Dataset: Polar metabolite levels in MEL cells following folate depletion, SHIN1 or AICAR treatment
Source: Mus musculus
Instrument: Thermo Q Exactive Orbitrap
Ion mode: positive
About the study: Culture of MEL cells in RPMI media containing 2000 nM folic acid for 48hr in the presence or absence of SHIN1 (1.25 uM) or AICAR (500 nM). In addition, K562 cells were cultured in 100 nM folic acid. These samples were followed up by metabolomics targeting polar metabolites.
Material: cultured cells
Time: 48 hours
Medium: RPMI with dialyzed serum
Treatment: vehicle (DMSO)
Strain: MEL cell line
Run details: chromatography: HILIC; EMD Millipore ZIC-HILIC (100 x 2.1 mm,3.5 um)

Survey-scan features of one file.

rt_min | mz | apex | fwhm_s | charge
2.75 | 129.066 | 5.5e5 | 13 | -
2.75 | 705.526 | 5.1e5 | 21 | -
2.75 | 240.098 | 3.9e5 | 20 | -
2.75 | 809.588 | 3.5e5 | 14 | -
2.75 | 259.129 | 3.2e5 | 20 | -
2.75 | 178.098 | 3.2e5 | 9 | -
2.75 | 253.191 | 2.9e5 | 11 | -
2.75 | 281.125 | 2.5e5 | 4 | -
2.75 | 276.119 | 2.4e5 | 4 | -
2.77 | 171.069 | 1.7e6 | 13 | -
2.77 | 121.040 | 1.6e6 | 11 | -
2.77 | 332.109 | 6.7e5 | 15 | -
2.77 | 269.076 | 5.8e5 | 13 | -
2.77 | 200.080 | 5.4e5 | 10 | -
2.77 | 171.136 | 5.3e5 | 9 | -
2.77 | 89.060 | 5.2e5 | 10 | -
2.77 | 258.080 | 4.5e5 | 15 | -
2.77 | 719.543 | 4.5e5 | 7 | -
2.77 | 227.103 | 4.4e5 | 17 | -
2.77 | 171.016 | 4.3e5 | 10 | -
2.77 | 337.124 | 3.8e5 | 13 | -
2.77 | 323.109 | 3.4e5 | 11 | -
2.77 | 314.135 | 3.3e5 | 7 | -
2.77 | 387.121 | 2.7e5 | 9 | -
2.77 | 251.124 | 2.4e5 | 3 | -
2.78 | 279.059 | 3.2e5 | 17 | -
2.80 | 171.070 | 1.8e6 | 6 | -
2.80 | 315.015 | 1.7e6 | 3 | -
2.80 | 359.042 | 1.1e6 | 3 | -
2.80 | 317.013 | 7.2e5 | 4 | -
2.80 | 244.022 | 7.2e5 | 16 | -
2.80 | 378.103 | 6.3e5 | 11 | -
2.80 | 348.093 | 5.2e5 | 40 | -
2.80 | 361.040 | 4.9e5 | 4 | -
2.80 | 247.045 | 4.4e5 | 11 | -
2.80 | 112.063 | 4.1e5 | 9 | -
2.80 | 232.101 | 3.6e5 | 14 | -
2.80 | 433.107 | 3.0e5 | 11 | -
2.80 | 403.068 | 3.0e5 | 4 | -
2.80 | 352.088 | 2.8e5 | 11 | -
